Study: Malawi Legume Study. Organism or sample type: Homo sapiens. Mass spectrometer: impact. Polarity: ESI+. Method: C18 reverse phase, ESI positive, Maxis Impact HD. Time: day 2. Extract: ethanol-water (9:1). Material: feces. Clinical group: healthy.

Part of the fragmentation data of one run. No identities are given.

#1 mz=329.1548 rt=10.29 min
peak_mz;RA
329.1588;999
90.9783;159
191.0107;153
273.1637;91
207.1219;88
197.0882;82
94.0381;79
158.9616;76
287.0022;76
258.9958;68
83.0112;65
167.0970;65
239.1221;65
268.1565;65
190.9668;62
313.1339;59
256.1202;54
327.2169;54
327.1804;51

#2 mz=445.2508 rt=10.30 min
peak_mz;RA
443.3332;999
399.2307;135
389.1743;130
195.9691;96
315.0907;91
90.9764;86
158.9617;78
331.9313;78
101.0699;76
135.0416;68
254.9133;66
443.2257;66
213.0051;64
102.0764;59
399.9315;59
442.3318;58
100.1156;55
213.9877;53
299.9646;51
273.1617;48
316.0490;48
226.9034;46
301.1338;45
343.1887;45
148.0060;43
226.9397;43
371.9321;43
219.0642;41

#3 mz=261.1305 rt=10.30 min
peak_mz;RA
261.1294;999
126.0292;131
90.9758;84
135.0826;67
208.9834;67
148.0089;57
219.1250;57
101.8752;55
215.0933;53
109.0503;49
190.9693;47
124.0860;45
163.1106;39
215.1306;37
127.0539;33

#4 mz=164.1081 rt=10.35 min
peak_mz;RA
124.0870;999
138.1008;173
125.0793;114
148.0879;111
115.0573;102
83.0621;83
107.0599;83
95.0569;74
121.0769;68
149.0630;68
133.0680;52

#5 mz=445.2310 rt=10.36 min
peak_mz;RA
445.2366;999
443.3355;330
333.1127;97
389.1637;77
315.0987;63
259.0380;51
443.2426;49
341.1845;47
407.9000;46
331.9483;39
255.0604;37
261.1557;36
137.0579;35
371.1581;35
399.2350;35
130.0983;34
226.9605;34
191.0106;32
400.1804;30
400.2302;29
164.0006;28
287.1008;28
401.2359;28
443.3916;28
147.0096;26
165.0620;26
169.0867;26
400.2562;26

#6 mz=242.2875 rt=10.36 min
peak_mz;RA
232.8538;999
201.1344;918
173.1044;891
172.0940;729
114.0900;702
142.1565;621
143.0576;621
195.9673;513
162.1136;459

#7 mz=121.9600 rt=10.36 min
peak_mz;RA
81.0573;999

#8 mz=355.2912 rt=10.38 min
peak_mz;RA
353.1776;999
148.0906;701
167.0765;578
101.0707;561
123.0244;561
85.0303;543
268.1651;526
186.0264;508
209.0757;491
123.0432;473
181.0842;473
296.2065;420
158.9636;386
254.1411;386
353.1035;386
82.9455;350
123.0791;350
197.0745;350
246.0072;333
313.1969;333
114.0908;315
156.0629;298
218.9299;298
223.0933;298

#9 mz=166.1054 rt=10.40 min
peak_mz;RA
124.0857;999
125.0787;119
148.0890;98
121.0797;41
107.0594;38
84.0438;36
151.0009;31
81.0454;30
149.0704;26
84.0634;25
164.1041;24

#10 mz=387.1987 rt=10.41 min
peak_mz;RA
387.2008;999
385.2528;453
385.2880;339
168.0407;158
385.2014;150
183.0631;123
341.1591;108
148.0084;103
341.2102;92
111.9103;81
169.0352;79
213.9941;73
327.1235;68
181.0729;62
169.0129;59
235.0242;59
127.0776;57
152.0065;57
385.1508;57
197.1161;55
341.9915;55
255.0393;53
80.9475;51
85.0290;48
342.1953;48
373.2402;48
225.1001;44
237.1086;44

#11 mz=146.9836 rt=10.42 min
peak_mz;RA
123.9640;999
133.9576;103
121.9678;39
122.9691;34

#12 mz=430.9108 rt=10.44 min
peak_mz;RA
226.9516;999
429.2847;376
365.1293;224
158.9596;145
428.3046;140
90.9744;117
297.1327;114
226.0752;97
305.1680;97
365.0112;83
427.3030;81
428.2339;76
96.0544;74
429.2287;71
429.3719;71
123.0442;67
148.0141;67
387.0079;64
87.9706;62
253.0375;62
170.0284;59
184.8880;59
373.1358;59
195.9703;57
282.9848;57
299.0074;57
118.9720;55
230.9790;55

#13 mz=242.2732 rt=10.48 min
peak_mz;RA
195.9727;999
213.9823;694
133.0794;555
85.0984;402
87.9795;402
200.1202;375
145.0764;347
161.1060;333
187.0892;333
189.1071;319
195.9410;305
175.0289;277
106.9496;236
225.1340;222

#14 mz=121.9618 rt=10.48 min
peak_mz;RA
81.0471;999

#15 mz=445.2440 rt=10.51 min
peak_mz;RA
443.3362;999
443.2204;403
443.2913;377
331.9435;340
315.0909;329
399.2334;329
333.1046;253
195.9667;220
226.9500;205
263.9611;205
389.1749;187
179.0697;157
390.1737;132
172.0588;128
233.0241;128
276.9465;106
120.9870;102
162.0471;102
249.0464;102
317.0735;102
345.1701;102
235.9606;99
254.1519;99
158.9619;95
160.9907;95
371.1593;95
187.0039;92
198.0987;92
